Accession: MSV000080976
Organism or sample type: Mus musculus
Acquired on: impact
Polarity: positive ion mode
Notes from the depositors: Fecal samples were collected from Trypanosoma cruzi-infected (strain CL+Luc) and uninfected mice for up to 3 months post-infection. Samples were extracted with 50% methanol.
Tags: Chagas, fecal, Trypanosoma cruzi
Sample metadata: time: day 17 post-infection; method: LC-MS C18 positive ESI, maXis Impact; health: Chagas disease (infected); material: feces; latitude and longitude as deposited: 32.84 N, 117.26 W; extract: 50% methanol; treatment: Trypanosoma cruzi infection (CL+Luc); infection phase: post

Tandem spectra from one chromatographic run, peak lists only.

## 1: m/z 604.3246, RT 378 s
| m/z | rel. int. |
|---|---|
| 146.0641 | 3 |
| 159.1230 | 1 |
| 174.0577 | 2 |
| 192.0703 | 5 |
| 214.0507 | 100 |
| 215.0544 | 8 |
| 232.0596 | 1 |
| 248.0218 | 1 |
| 266.0353 | 2 |
| 277.2249 | 1 |
| 355.2656 | 5 |
| 356.2714 | 2 |
| 357.2820 | 3 |
| 413.2685 | 32 |
| 414.2739 | 13 |
| 415.2707 | 1 |
| 421.0728 | 1 |
| 431.2726 | 4 |
| 432.2715 | 1 |
| 447.2435 | 1 |
| 449.2584 | 2 |
| 450.2585 | 1 |
| 486.2657 | 2 |
| 601.3661 | 2 |
| 601.8151 | 1 |
| 602.3196 | 3 |
| 604.3257 | 75 |

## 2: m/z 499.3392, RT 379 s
| m/z | rel. int. |
|---|---|
| 95.0895 | 1 |
| 115.0410 | 1 |
| 119.0884 | 2 |
| 124.0445 | 1 |
| 131.0746 | 2 |
| 135.1200 | 2 |
| 145.1045 | 1 |
| 146.0666 | 1 |
| 175.1531 | 2 |
| 177.1296 | 1 |
| 185.1330 | 1 |
| 187.0393 | 1 |
| 195.0057 | 2 |
| 197.1369 | 1 |
| 333.2427 | 6 |
| 335.1866 | 1 |
| 353.1947 | 1 |
| 355.2227 | 2 |
| 358.2857 | 1 |
| 368.2192 | 1 |
| 397.2642 | 2 |
| 407.2821 | 2 |
| 433.2760 | 2 |
| 449.2636 | 2 |
| 451.2575 | 1 |
| 461.2919 | 22 |
| 461.7951 | 10 |
| 462.2968 | 3 |
| 462.7970 | 1 |
| 479.3121 | 3 |
| 496.2660 | 1 |
| 496.3005 | 2 |
| 496.3549 | 2 |
| 497.3107 | 93 |
| 497.8059 | 38 |
| 499.3392 | 100 |

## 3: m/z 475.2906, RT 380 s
| m/z | rel. int. |
|---|---|
| 105.0742 | 4 |
| 107.0898 | 5 |
| 109.1075 | 4 |
| 121.1067 | 10 |
| 127.1182 | 4 |
| 131.0749 | 16 |
| 135.1214 | 6 |
| 147.1205 | 5 |
| 149.1004 | 17 |
| 160.0603 | 5 |
| 161.1356 | 5 |
| 175.1485 | 4 |
| 181.0842 | 6 |
| 184.0784 | 4 |
| 189.1331 | 11 |
| 194.1101 | 5 |
| 201.0993 | 6 |
| 230.1182 | 6 |
| 240.1034 | 4 |
| 248.0270 | 4 |
| 306.2819 | 23 |
| 355.2643 | 5 |
| 391.2386 | 4 |
| 395.2304 | 4 |
| 413.2409 | 13 |
| 431.2512 | 20 |
| 432.2510 | 6 |
| 439.2797 | 29 |
| 439.7852 | 21 |
| 449.2606 | 26 |
| 450.2641 | 6 |
| 467.2687 | 12 |
| 468.2727 | 4 |
| 472.3612 | 5 |
| 473.3223 | 16 |
| 475.2898 | 100 |

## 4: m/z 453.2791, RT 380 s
| m/z | rel. int. |
|---|---|
| 100.0807 | 30 |
| 107.0896 | 11 |
| 131.0800 | 9 |
| 133.1042 | 8 |
| 145.1069 | 6 |
| 147.1211 | 10 |
| 149.1000 | 24 |
| 159.1191 | 6 |
| 161.1362 | 12 |
| 181.0848 | 8 |
| 184.0772 | 14 |
| 187.1515 | 7 |
| 189.1313 | 7 |
| 201.0984 | 11 |
| 223.1294 | 9 |
| 230.1232 | 8 |
| 320.3023 | 6 |
| 334.3113 | 8 |
| 335.1945 | 8 |
| 353.1955 | 8 |
| 357.2811 | 9 |
| 367.2220 | 11 |
| 385.2223 | 11 |
| 413.2315 | 6 |
| 415.2818 | 10 |
| 417.2684 | 23 |
| 417.7656 | 15 |
| 431.2374 | 6 |
| 432.2521 | 7 |
| 433.2472 | 6 |
| 449.2554 | 9 |
| 450.4068 | 41 |
| 451.2904 | 7 |
| 451.3592 | 7 |
| 451.4072 | 16 |
| 453.2776 | 100 |

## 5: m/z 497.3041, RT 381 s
| m/z | rel. int. |
|---|---|
| 95.0900 | 2 |
| 109.1038 | 2 |
| 123.1224 | 3 |
| 124.0443 | 2 |
| 131.0739 | 12 |
| 147.1205 | 4 |
| 149.0994 | 2 |
| 165.0955 | 2 |
| 175.1505 | 2 |
| 184.0766 | 8 |
| 185.0828 | 2 |
| 188.1482 | 5 |
| 194.1119 | 4 |
| 201.1003 | 4 |
| 230.1202 | 3 |
| 255.1477 | 3 |
| 288.1624 | 3 |
| 317.1771 | 3 |
| 333.2419 | 9 |
| 334.2451 | 3 |
| 335.1968 | 2 |
| 353.2035 | 5 |
| 367.2230 | 7 |
| 369.2022 | 2 |
| 385.2268 | 7 |
| 431.2524 | 4 |
| 432.2525 | 3 |
| 433.2743 | 3 |
| 449.2616 | 6 |
| 461.2919 | 23 |
| 461.7947 | 17 |
| 462.3002 | 3 |
| 479.3224 | 3 |
| 494.3505 | 4 |
| 495.3037 | 22 |
| 497.3060 | 100 |

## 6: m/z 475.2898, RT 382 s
| m/z | rel. int. |
|---|---|
| 104.1128 | 3 |
| 121.1061 | 4 |
| 123.1220 | 4 |
| 131.0761 | 6 |
| 133.1034 | 7 |
| 145.1040 | 4 |
| 149.1014 | 6 |
| 149.1382 | 6 |
| 161.1331 | 4 |
| 165.0920 | 4 |
| 175.1160 | 4 |
| 181.0821 | 6 |
| 184.0764 | 7 |
| 187.1527 | 4 |
| 189.1318 | 5 |
| 201.1683 | 4 |
| 266.0368 | 8 |
| 271.1813 | 4 |
| 306.2808 | 18 |
| 337.2058 | 4 |
| 337.2726 | 4 |
| 355.2614 | 8 |
| 413.2380 | 8 |
| 431.2474 | 24 |
| 432.2522 | 4 |
| 439.2790 | 21 |
| 439.7785 | 8 |
| 440.2898 | 4 |
| 447.2415 | 6 |
| 449.2617 | 29 |
| 450.2656 | 8 |
| 467.2679 | 13 |
| 472.2983 | 3 |
| 473.3204 | 8 |
| 473.3638 | 4 |
| 475.2890 | 100 |

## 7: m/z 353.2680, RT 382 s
| m/z | rel. int. |
|---|---|
| 79.0603 | 2 |
| 81.0751 | 4 |
| 91.0582 | 2 |
| 93.0779 | 2 |
| 95.0902 | 5 |
| 105.0734 | 3 |
| 107.0885 | 8 |
| 109.1051 | 3 |
| 119.0891 | 5 |
| 121.1054 | 7 |
| 131.0865 | 2 |
| 133.1063 | 5 |
| 135.1211 | 6 |
| 145.1053 | 3 |
| 147.1215 | 7 |
| 149.1359 | 5 |
| 157.1069 | 2 |
| 159.1212 | 4 |
| 161.1354 | 7 |
| 163.1535 | 4 |
| 175.1513 | 4 |
| 179.0367 | 21 |
| 187.1527 | 3 |
| 197.0479 | 2 |
| 201.1660 | 3 |
| 207.1418 | 2 |
| 211.1525 | 3 |
| 215.1806 | 5 |
| 221.1573 | 2 |
| 229.1631 | 2 |
| 229.1977 | 2 |
| 247.1722 | 5 |
| 261.1874 | 3 |
| 275.2050 | 2 |
| 351.2542 | 5 |
| 353.2684 | 100 |

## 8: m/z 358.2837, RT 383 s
| m/z | rel. int. |
|---|---|
| 81.0745 | 31 |
| 93.0751 | 36 |
| 95.0901 | 45 |
| 105.0741 | 42 |
| 107.0898 | 71 |
| 109.1061 | 46 |
| 119.0892 | 48 |
| 121.1057 | 55 |
| 123.1202 | 16 |
| 133.1056 | 100 |
| 135.1212 | 73 |
| 145.1051 | 38 |
| 147.1203 | 82 |
| 149.1008 | 18 |
| 149.1373 | 50 |
| 159.1211 | 44 |
| 161.1365 | 66 |
| 163.1519 | 34 |
| 173.1355 | 27 |
| 175.1523 | 39 |
| 177.1308 | 16 |
| 179.0357 | 29 |
| 180.0384 | 17 |
| 187.1502 | 37 |
| 189.1660 | 28 |
| 195.1423 | 22 |
| 201.1665 | 45 |
| 203.1806 | 16 |
| 215.1828 | 88 |
| 216.1864 | 19 |
| 221.1564 | 32 |
| 229.1988 | 22 |
| 247.1705 | 40 |
| 261.1884 | 28 |
| 275.2025 | 25 |
| 358.2838 | 42 |

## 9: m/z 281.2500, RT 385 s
| m/z | rel. int. |
|---|---|
| 79.0591 | 10 |
| 81.0755 | 14 |
| 86.0997 | 15 |
| 91.0605 | 12 |
| 95.0910 | 29 |
| 98.9879 | 11 |
| 104.1115 | 55 |
| 105.0739 | 15 |
| 112.9940 | 29 |
| 118.9249 | 10 |
| 119.0897 | 10 |
| 125.0040 | 37 |
| 131.0051 | 30 |
| 135.1216 | 11 |
| 136.9355 | 28 |
| 139.0346 | 15 |
| 147.1203 | 16 |
| 149.0207 | 10 |
| 154.9446 | 46 |
| 161.1371 | 17 |
| 162.9501 | 9 |
| 163.0173 | 11 |
| 166.0670 | 8 |
| 172.9547 | 22 |
| 180.9602 | 18 |
| 184.0771 | 100 |
| 190.9652 | 14 |
| 192.9609 | 13 |
| 198.9713 | 43 |
| 210.9677 | 9 |
| 216.9803 | 41 |
| 228.9785 | 20 |
| 258.0464 | 11 |

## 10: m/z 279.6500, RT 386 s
| m/z | rel. int. |
|---|---|
| 67.0589 | 9 |
| 81.0756 | 11 |
| 86.1018 | 22 |
| 93.0745 | 7 |
| 95.0893 | 13 |
| 104.1122 | 58 |
| 105.0733 | 6 |
| 107.0897 | 7 |
| 109.1049 | 12 |
| 112.9958 | 20 |
| 118.9238 | 10 |
| 125.0037 | 31 |
| 131.0059 | 25 |
| 131.0880 | 6 |
| 133.1046 | 7 |
| 136.9353 | 25 |
| 139.0356 | 13 |
| 149.0170 | 14 |
| 149.1357 | 7 |
| 154.9443 | 25 |
| 162.9506 | 15 |
| 172.9576 | 17 |
| 177.0880 | 7 |
| 180.9604 | 17 |
| 184.0772 | 100 |
| 190.9658 | 12 |
| 192.9607 | 7 |
| 198.9711 | 23 |
| 210.9696 | 12 |
| 216.9810 | 19 |
| 217.0759 | 6 |
| 225.1358 | 18 |
| 228.9813 | 11 |
| 234.1435 | 9 |
| 240.1057 | 9 |
| 257.1054 | 9 |

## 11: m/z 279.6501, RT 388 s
| m/z | rel. int. |
|---|---|
| 81.0744 | 14 |
| 86.1031 | 16 |
| 91.0608 | 12 |
| 93.0751 | 11 |
| 95.0892 | 25 |
| 104.1112 | 51 |
| 105.0752 | 14 |
| 107.0892 | 18 |
| 109.1058 | 20 |
| 112.9965 | 24 |
| 121.1052 | 11 |
| 125.0039 | 22 |
| 130.0503 | 11 |
| 131.0049 | 30 |
| 133.0988 | 10 |
| 135.1213 | 12 |
| 136.9358 | 19 |
| 149.0170 | 26 |
| 154.9463 | 13 |
| 162.9513 | 23 |
| 163.0185 | 10 |
| 169.0577 | 10 |
| 172.9566 | 10 |
| 180.9607 | 26 |
| 184.0777 | 100 |
| 190.9653 | 16 |
| 198.9699 | 27 |
| 210.9264 | 12 |
| 210.9728 | 14 |
| 216.9800 | 45 |
| 225.1344 | 29 |
| 228.9793 | 19 |
| 234.1436 | 16 |
| 239.1011 | 10 |
| 240.1041 | 11 |
| 255.0885 | 11 |

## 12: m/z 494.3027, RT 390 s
| m/z | rel. int. |
|---|---|
| 86.1032 | 4 |
| 95.0923 | 5 |
| 109.1040 | 6 |
| 125.0042 | 5 |
| 130.0686 | 22 |
| 131.0746 | 12 |
| 145.1053 | 7 |
| 147.1213 | 6 |
| 149.1021 | 10 |
| 159.1196 | 4 |
| 165.0941 | 4 |
| 165.1308 | 4 |
| 177.1643 | 3 |
| 179.0757 | 5 |
| 184.0772 | 99 |
| 185.0810 | 3 |
| 188.1470 | 54 |
| 189.1514 | 8 |
| 222.1307 | 100 |
| 223.1327 | 26 |
| 284.2369 | 4 |
| 313.2834 | 5 |
| 317.1685 | 4 |
| 333.2442 | 8 |
| 335.2140 | 41 |
| 336.2161 | 21 |
| 354.2000 | 4 |
| 363.2083 | 3 |
| 367.2179 | 8 |
| 431.2504 | 5 |
| 435.2684 | 4 |
| 449.2548 | 5 |
| 467.2608 | 4 |
| 479.3203 | 4 |
| 491.3072 | 4 |

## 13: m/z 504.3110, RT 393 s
| m/z | rel. int. |
|---|---|
| 95.0894 | 1 |
| 103.0808 | 3 |
| 104.1121 | 2 |
| 107.0894 | 5 |
| 121.1063 | 1 |
| 131.0753 | 11 |
| 132.0793 | 2 |
| 147.1200 | 4 |
| 160.0615 | 3 |
| 165.0830 | 2 |
| 173.0875 | 2 |
| 184.0754 | 3 |
| 195.0036 | 2 |
| 201.1005 | 6 |
| 204.1394 | 2 |
| 222.1496 | 2 |
| 230.1168 | 3 |
| 231.1421 | 2 |
| 252.1532 | 1 |
| 259.1392 | 4 |
| 291.1664 | 2 |
| 327.1827 | 2 |
| 369.1941 | 2 |
| 397.2599 | 2 |
| 468.3005 | 36 |
| 468.8012 | 22 |
| 469.3014 | 6 |
| 469.8064 | 2 |
| 483.3413 | 2 |
| 501.3532 | 6 |
| 502.3196 | 3 |
| 502.3568 | 7 |
| 504.3114 | 100 |

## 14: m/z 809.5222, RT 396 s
| m/z | rel. int. |
|---|---|
| 131.0739 | 1 |
| 351.2501 | 1 |
| 737.5017 | 4 |
| 738.5062 | 1 |
| 809.5233 | 100 |

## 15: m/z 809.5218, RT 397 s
| m/z | rel. int. |
|---|---|
| 131.0746 | 1 |
| 351.2524 | 1 |
| 737.5014 | 4 |
| 738.5025 | 2 |
| 809.5224 | 100 |

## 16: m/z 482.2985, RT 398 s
| m/z | rel. int. |
|---|---|
| 95.0920 | 3 |
| 104.1125 | 3 |
| 107.0897 | 2 |
| 117.0955 | 3 |
| 123.0472 | 3 |
| 126.0284 | 3 |
| 131.0730 | 5 |
| 133.1048 | 3 |
| 149.1017 | 3 |
| 175.1364 | 4 |
| 184.0767 | 8 |
| 189.1293 | 4 |
| 201.1667 | 3 |
| 307.2877 | 2 |
| 308.2943 | 20 |
| 309.3032 | 4 |
| 333.2433 | 8 |
| 351.2488 | 3 |
| 361.1889 | 3 |
| 371.2469 | 2 |
| 397.2760 | 2 |
| 419.2354 | 4 |
| 446.2866 | 11 |
| 463.2645 | 2 |
| 464.2796 | 3 |
| 479.2738 | 4 |
| 479.3120 | 3 |
| 480.3200 | 4 |
| 482.2966 | 100 |

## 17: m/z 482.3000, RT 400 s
| m/z | rel. int. |
|---|---|
| 104.1120 | 11 |
| 117.0953 | 7 |
| 121.1066 | 7 |
| 135.1234 | 5 |
| 149.1009 | 11 |
| 149.1372 | 6 |
| 161.1385 | 4 |
| 175.1543 | 5 |
| 184.0782 | 13 |
| 201.1636 | 4 |
| 308.2987 | 26 |
| 309.3019 | 7 |
| 333.2407 | 6 |
| 339.2956 | 3 |
| 353.1917 | 4 |
| 361.1819 | 3 |
| 446.2808 | 9 |
| 446.7887 | 6 |
| 453.2830 | 3 |
| 463.2826 | 6 |
| 464.2888 | 5 |
| 479.2764 | 6 |
| 479.3230 | 5 |
| 480.2868 | 4 |
| 482.3012 | 100 |

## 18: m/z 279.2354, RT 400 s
| m/z | rel. int. |
|---|---|
| 67.0609 | 13 |
| 79.0604 | 9 |
| 81.0756 | 70 |
| 82.0782 | 7 |
| 91.0586 | 14 |
| 93.0746 | 21 |
| 95.0906 | 100 |
| 104.1093 | 13 |
| 105.0486 | 8 |
| 105.0747 | 9 |
| 107.0894 | 17 |
| 109.1059 | 32 |
| 112.9983 | 7 |
| 119.0889 | 18 |
| 121.1063 | 13 |
| 123.1227 | 9 |
| 125.0055 | 8 |
| 131.0036 | 7 |
| 131.0911 | 11 |
| 133.1048 | 6 |
| 135.1215 | 26 |
| 136.9333 | 7 |
| 145.1064 | 9 |
| 149.0165 | 7 |
| 149.0995 | 8 |
| 149.1364 | 12 |
| 154.9471 | 9 |
| 159.1230 | 10 |
| 161.1415 | 7 |
| 163.1524 | 6 |
| 172.9570 | 7 |
| 184.0780 | 16 |
| 187.1519 | 6 |
| 189.0424 | 7 |
| 231.1560 | 8 |
| 279.2340 | 8 |

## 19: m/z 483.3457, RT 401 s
| m/z | rel. int. |
|---|---|
| 107.0907 | 1 |
| 123.1193 | 1 |
| 135.1202 | 1 |
| 149.1002 | 1 |
| 151.0766 | 1 |
| 184.0784 | 1 |
| 308.2951 | 3 |
| 309.3042 | 1 |
| 333.2426 | 1 |
| 361.1879 | 1 |
| 446.2912 | 3 |
| 446.7902 | 1 |
| 463.2914 | 1 |
| 464.2825 | 1 |
| 465.3383 | 1 |
| 481.2653 | 2 |
| 481.3293 | 14 |
| 483.3468 | 100 |

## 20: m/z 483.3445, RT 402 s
| m/z | rel. int. |
|---|---|
| 81.0751 | 1 |
| 105.0727 | 1 |
| 109.1062 | 1 |
| 135.1214 | 1 |
| 145.1057 | 1 |
| 149.0977 | 1 |
| 157.1053 | 1 |
| 159.1204 | 1 |
| 161.1338 | 1 |
| 184.0556 | 1 |
| 189.1282 | 1 |
| 193.1248 | 1 |
| 201.1707 | 1 |
| 308.2979 | 4 |
| 333.2035 | 1 |
| 333.2392 | 2 |
| 347.1899 | 1 |
| 446.2887 | 2 |
| 463.2986 | 1 |
| 465.3258 | 1 |
| 480.3408 | 1 |
| 481.2938 | 5 |
| 481.3294 | 12 |
| 483.3450 | 100 |

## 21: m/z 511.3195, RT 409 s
| m/z | rel. int. |
|---|---|
| 95.0913 | 1 |
| 103.0794 | 2 |
| 117.0962 | 2 |
| 131.0741 | 5 |
| 175.1394 | 1 |
| 181.0826 | 2 |
| 184.0776 | 5 |
| 194.1112 | 1 |
| 201.0994 | 2 |
| 252.1499 | 1 |
| 259.1396 | 2 |
| 337.2777 | 1 |
| 345.1908 | 1 |
| 355.2172 | 1 |
| 361.1890 | 2 |
| 371.2232 | 1 |
| 405.2498 | 1 |
| 475.3089 | 19 |
| 475.8109 | 13 |
| 476.3109 | 4 |
| 476.8156 | 1 |
| 482.3215 | 2 |
| 509.2912 | 1 |
| 509.3289 | 1 |
| 511.3203 | 100 |

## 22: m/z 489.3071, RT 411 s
| m/z | rel. int. |
|---|---|
| 117.0952 | 4 |
| 122.0309 | 2 |
| 131.0753 | 2 |
| 135.1228 | 1 |
| 151.0784 | 2 |
| 165.0917 | 2 |
| 174.0960 | 2 |
| 175.1377 | 3 |
| 201.0962 | 3 |
| 289.1312 | 2 |
| 313.2090 | 2 |
| 317.1595 | 2 |
| 355.2175 | 3 |
| 433.2405 | 2 |
| 437.1897 | 2 |
| 441.3405 | 2 |
| 453.2956 | 12 |
| 453.8006 | 4 |
| 454.2967 | 4 |
| 460.2982 | 2 |
| 486.3096 | 3 |
| 486.3649 | 9 |
| 487.3765 | 34 |
| 489.3066 | 100 |

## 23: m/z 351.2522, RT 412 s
| m/z | rel. int. |
|---|---|
| 95.0555 | 3 |
| 109.1055 | 4 |
| 123.0488 | 9 |
| 138.0603 | 7 |
| 149.1114 | 5 |
| 150.0600 | 5 |
| 167.0383 | 4 |
| 177.1121 | 3 |
| 193.1202 | 4 |
| 209.1166 | 7 |
| 241.0770 | 3 |
| 274.0961 | 4 |
| 319.1986 | 4 |
| 332.2306 | 3 |
| 335.1868 | 7 |
| 337.2084 | 8 |
| 349.1787 | 5 |
| 349.2363 | 69 |
| 351.2526 | 100 |

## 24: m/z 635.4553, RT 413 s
| m/z | rel. int. |
|---|---|
| 243.0935 | 3 |
| 261.1039 | 6 |
| 317.2103 | 2 |
| 319.1962 | 3 |
| 337.2069 | 40 |
| 338.2100 | 9 |
| 339.2046 | 2 |
| 341.2066 | 1 |
| 344.2561 | 2 |
| 355.2173 | 100 |
| 356.2207 | 22 |
| 357.2207 | 2 |
| 359.2112 | 1 |
| 369.1990 | 1 |
| 373.2273 | 7 |
| 374.2316 | 2 |
| 635.4562 | 6 |

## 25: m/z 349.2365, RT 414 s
| m/z | rel. int. |
|---|---|
| 81.0764 | 7 |
| 121.0342 | 5 |
| 123.0473 | 12 |
| 151.0795 | 6 |
| 167.0364 | 5 |
| 247.0891 | 5 |
| 331.3115 | 5 |
| 335.1871 | 7 |
| 337.2062 | 9 |
| 349.2365 | 100 |

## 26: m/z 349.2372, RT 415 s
| m/z | rel. int. |
|---|---|
| 95.0904 | 4 |
| 121.0317 | 4 |
| 123.0483 | 9 |
| 131.0864 | 4 |
| 167.0411 | 4 |
| 197.0470 | 4 |
| 247.0835 | 4 |
| 255.1031 | 4 |
| 337.2075 | 10 |
| 349.2370 | 100 |

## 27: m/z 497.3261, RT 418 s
| m/z | rel. int. |
|---|---|
| 104.1121 | 4 |
| 105.1139 | 1 |
| 123.0473 | 2 |
| 124.0442 | 1 |
| 125.0049 | 2 |
| 184.0770 | 18 |
| 185.0780 | 2 |
| 243.1479 | 1 |
| 258.1183 | 2 |
| 350.2392 | 3 |
| 353.2038 | 3 |
| 478.3167 | 2 |
| 479.3075 | 1 |
| 495.3094 | 9 |
| 497.3238 | 100 |

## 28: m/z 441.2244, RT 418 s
| m/z | rel. int. |
|---|---|
| 95.0896 | 10 |
| 121.1031 | 6 |
| 123.1202 | 6 |
| 133.1086 | 5 |
| 135.1209 | 7 |
| 145.1069 | 6 |
| 147.1228 | 5 |
| 149.0992 | 23 |
| 149.1367 | 6 |
| 151.0803 | 7 |
| 165.0920 | 11 |
| 173.0828 | 5 |
| 174.0968 | 6 |
| 175.1156 | 9 |
| 189.1315 | 14 |
| 191.1085 | 4 |
| 194.1074 | 4 |
| 201.1014 | 7 |
| 203.1196 | 4 |
| 205.0859 | 4 |
| 223.1281 | 6 |
| 230.1155 | 5 |
| 259.1378 | 7 |
| 266.2878 | 11 |
| 267.2876 | 6 |
| 284.3001 | 5 |
| 337.2052 | 12 |
| 355.2146 | 5 |
| 409.2702 | 6 |
| 425.3430 | 6 |
| 441.2250 | 100 |

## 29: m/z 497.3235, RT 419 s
| m/z | rel. int. |
|---|---|
| 104.1120 | 6 |
| 107.0896 | 2 |
| 125.0053 | 2 |
| 131.0754 | 2 |
| 135.1212 | 2 |
| 184.0758 | 17 |
| 185.0592 | 2 |
| 369.1956 | 2 |
| 460.8063 | 2 |
| 494.3308 | 2 |
| 495.3068 | 14 |
| 497.3229 | 100 |

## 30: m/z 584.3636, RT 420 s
| m/z | rel. int. |
|---|---|
| 103.0788 | 3 |
| 117.0966 | 1 |
| 131.0740 | 13 |
| 132.0778 | 1 |
| 133.1022 | 1 |
| 148.0081 | 1 |
| 175.1357 | 1 |
| 181.0835 | 1 |
| 189.1200 | 1 |
| 194.1094 | 1 |
| 201.1001 | 3 |
| 230.1205 | 2 |
| 259.1389 | 1 |
| 269.1429 | 1 |
| 311.2251 | 1 |
| 319.1771 | 1 |
| 327.1805 | 1 |
| 435.2582 | 1 |
| 519.8364 | 1 |
| 548.3530 | 29 |
| 548.8542 | 19 |
| 549.3542 | 6 |
| 549.8614 | 2 |
| 581.4396 | 1 |
| 582.4438 | 1 |
| 582.8314 | 1 |
| 584.3646 | 100 |

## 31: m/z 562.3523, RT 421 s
| m/z | rel. int. |
|---|---|
| 89.0643 | 1 |
| 103.0790 | 2 |
| 131.0738 | 14 |
| 146.0660 | 1 |
| 175.1378 | 1 |
| 189.1153 | 1 |
| 194.1110 | 1 |
| 201.0946 | 2 |
| 230.1180 | 4 |
| 235.2119 | 1 |
| 253.2212 | 1 |
| 259.1378 | 2 |
| 288.1580 | 1 |
| 317.1841 | 1 |
| 353.2494 | 1 |
| 491.3001 | 1 |
| 501.3090 | 1 |
| 526.3404 | 33 |
| 526.8420 | 19 |
| 527.3440 | 6 |
| 527.7272 | 1 |
| 527.8462 | 1 |
| 559.3422 | 1 |
| 560.3350 | 1 |
| 560.3695 | 1 |
| 562.3511 | 100 |

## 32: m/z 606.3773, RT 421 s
| m/z | rel. int. |
|---|---|
| 103.0777 | 2 |
| 117.0949 | 1 |
| 131.0742 | 10 |
| 132.0760 | 1 |
| 133.0868 | 1 |
| 142.9435 | 1 |
| 175.1315 | 1 |
| 189.1143 | 1 |
| 194.1117 | 1 |
| 201.0964 | 2 |
| 230.1190 | 3 |
| 259.1409 | 3 |
| 288.1523 | 1 |
| 327.1803 | 1 |
| 337.2131 | 1 |
| 355.2175 | 2 |
| 385.2207 | 1 |
| 429.2845 | 1 |
| 479.2811 | 1 |
| 539.2686 | 2 |
| 541.8521 | 1 |
| 570.3666 | 29 |
| 570.8679 | 17 |
| 571.3710 | 7 |
| 571.8679 | 2 |
| 603.4075 | 3 |
| 604.3261 | 1 |
| 604.3877 | 1 |
| 606.3758 | 100 |

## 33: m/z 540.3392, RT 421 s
| m/z | rel. int. |
|---|---|
| 81.0347 | 1 |
| 86.1028 | 1 |
| 103.0799 | 2 |
| 105.0744 | 1 |
| 131.0745 | 9 |
| 132.1054 | 1 |
| 133.0894 | 1 |
| 135.1224 | 1 |
| 173.0831 | 1 |
| 174.0933 | 1 |
| 175.1372 | 1 |
| 195.1236 | 1 |
| 201.1001 | 3 |
| 202.0987 | 1 |
| 230.1171 | 3 |
| 231.1238 | 1 |
| 242.2874 | 2 |
| 259.1401 | 1 |
| 337.2068 | 1 |
| 355.2150 | 1 |
| 504.3284 | 29 |
| 504.8304 | 18 |
| 505.3302 | 8 |
| 505.8259 | 1 |
| 537.3487 | 1 |
| 540.3378 | 100 |

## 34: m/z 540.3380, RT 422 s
| m/z | rel. int. |
|---|---|
| 86.1010 | 1 |
| 89.0643 | 1 |
| 103.0816 | 1 |
| 117.0952 | 1 |
| 131.0737 | 8 |
| 132.0806 | 1 |
| 133.0921 | 1 |
| 135.1212 | 1 |
| 174.0948 | 1 |
| 175.1375 | 1 |
| 181.0816 | 1 |
| 189.1176 | 1 |
| 193.1182 | 1 |
| 194.1093 | 2 |
| 201.0989 | 3 |
| 223.1315 | 2 |
| 230.1177 | 1 |
| 259.1412 | 2 |
| 355.2125 | 2 |
| 385.2248 | 1 |
| 504.2321 | 1 |
| 504.3279 | 23 |
| 504.8312 | 14 |
| 505.3310 | 6 |
| 505.8322 | 1 |
| 511.3352 | 1 |
| 519.3156 | 1 |
| 537.3033 | 1 |
| 537.3453 | 1 |
| 540.3386 | 100 |

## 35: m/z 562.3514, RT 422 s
| m/z | rel. int. |
|---|---|
| 103.0812 | 2 |
| 131.0746 | 9 |
| 132.0779 | 1 |
| 175.1341 | 1 |
| 194.1068 | 1 |
| 201.0977 | 3 |
| 230.1185 | 2 |
| 252.1446 | 1 |
| 253.2155 | 1 |
| 259.1399 | 2 |
| 275.1482 | 1 |
| 288.1616 | 1 |
| 320.1863 | 1 |
| 327.1787 | 1 |
| 355.2606 | 1 |
| 443.2580 | 1 |
| 461.2705 | 1 |
| 507.3153 | 1 |
| 526.3416 | 21 |
| 526.8417 | 11 |
| 527.3427 | 4 |
| 527.8481 | 1 |
| 531.3319 | 1 |
| 533.3428 | 2 |
| 559.3533 | 1 |
| 560.3784 | 1 |
| 562.3511 | 100 |

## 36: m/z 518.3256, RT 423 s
| m/z | rel. int. |
|---|---|
| 117.0970 | 2 |
| 131.0737 | 11 |
| 173.0847 | 1 |
| 175.1362 | 3 |
| 181.0857 | 1 |
| 184.0760 | 2 |
| 194.1102 | 2 |
| 201.1002 | 3 |
| 223.1331 | 1 |
| 230.1218 | 2 |
| 259.1412 | 1 |
| 313.1975 | 1 |
| 355.2185 | 1 |
| 375.2193 | 1 |
| 403.2226 | 1 |
| 419.2690 | 1 |
| 447.2955 | 1 |
| 453.3000 | 1 |
| 464.2543 | 1 |
| 473.2836 | 1 |
| 482.3157 | 28 |
| 482.8126 | 13 |
| 483.3144 | 5 |
| 483.8198 | 2 |
| 491.2956 | 1 |
| 515.3300 | 3 |
| 515.3726 | 3 |
| 516.3291 | 3 |
| 516.3744 | 3 |
| 518.3243 | 100 |

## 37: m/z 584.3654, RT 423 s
| m/z | rel. int. |
|---|---|
| 89.0672 | 1 |
| 103.0798 | 2 |
| 117.0945 | 3 |
| 131.0750 | 8 |
| 133.0866 | 1 |
| 133.1046 | 1 |
| 175.1372 | 2 |
| 193.1175 | 1 |
| 194.1125 | 1 |
| 201.1017 | 2 |
| 259.1386 | 3 |
| 355.2126 | 1 |
| 371.2390 | 1 |
| 391.1973 | 1 |
| 449.2357 | 1 |
| 548.2371 | 1 |
| 548.2898 | 1 |
| 548.3525 | 13 |
| 548.8570 | 10 |
| 549.3527 | 5 |
| 549.8621 | 1 |
| 555.3568 | 1 |
| 555.8657 | 1 |
| 581.4348 | 1 |
| 584.3646 | 100 |

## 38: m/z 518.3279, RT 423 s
| m/z | rel. int. |
|---|---|
| 99.0849 | 1 |
| 103.0442 | 1 |
| 104.1124 | 2 |
| 117.0956 | 3 |
| 131.0742 | 5 |
| 174.0915 | 2 |
| 184.0790 | 4 |
| 194.1121 | 1 |
| 201.0982 | 2 |
| 218.1178 | 2 |
| 230.1184 | 2 |
| 259.1394 | 1 |
| 313.2015 | 1 |
| 329.1938 | 1 |
| 375.2113 | 1 |
| 482.3147 | 18 |
| 482.8167 | 11 |
| 483.3166 | 4 |
| 489.3282 | 2 |
| 491.3044 | 2 |
| 515.2831 | 1 |
| 515.3177 | 2 |
| 515.3679 | 2 |
| 516.3648 | 1 |
| 518.3255 | 100 |

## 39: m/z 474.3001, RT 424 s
| m/z | rel. int. |
|---|---|
| 109.1049 | 2 |
| 131.0747 | 7 |
| 139.0280 | 4 |
| 147.1218 | 2 |
| 149.0989 | 4 |
| 152.0354 | 2 |
| 165.0948 | 8 |
| 173.0851 | 2 |
| 174.0964 | 5 |
| 175.1342 | 2 |
| 181.0783 | 2 |
| 194.1102 | 3 |
| 201.0102 | 4 |
| 201.0986 | 6 |
| 230.1204 | 5 |
| 361.1558 | 2 |
| 430.2944 | 3 |
| 435.1201 | 2 |
| 438.2908 | 37 |
| 438.7896 | 26 |
| 439.2907 | 8 |
| 451.2780 | 3 |
| 474.2978 | 100 |

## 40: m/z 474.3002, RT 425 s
| m/z | rel. int. |
|---|---|
| 95.0919 | 1 |
| 123.1210 | 2 |
| 131.0737 | 9 |
| 145.0739 | 1 |
| 152.0356 | 1 |
| 165.0956 | 5 |
| 173.0885 | 2 |
| 175.1354 | 1 |
| 180.0788 | 1 |
| 181.0829 | 2 |
| 189.1301 | 1 |
| 194.1124 | 4 |
| 201.0988 | 6 |
| 203.1100 | 2 |
| 223.1316 | 2 |
| 230.1216 | 3 |
| 252.1507 | 1 |
| 259.1421 | 2 |
| 290.1774 | 2 |
| 313.1996 | 1 |
| 319.2003 | 1 |
| 347.1821 | 1 |
| 389.2474 | 1 |
| 403.2326 | 1 |
| 438.2886 | 35 |
| 438.7905 | 20 |
| 439.2903 | 5 |
| 439.7946 | 1 |
| 474.3014 | 100 |
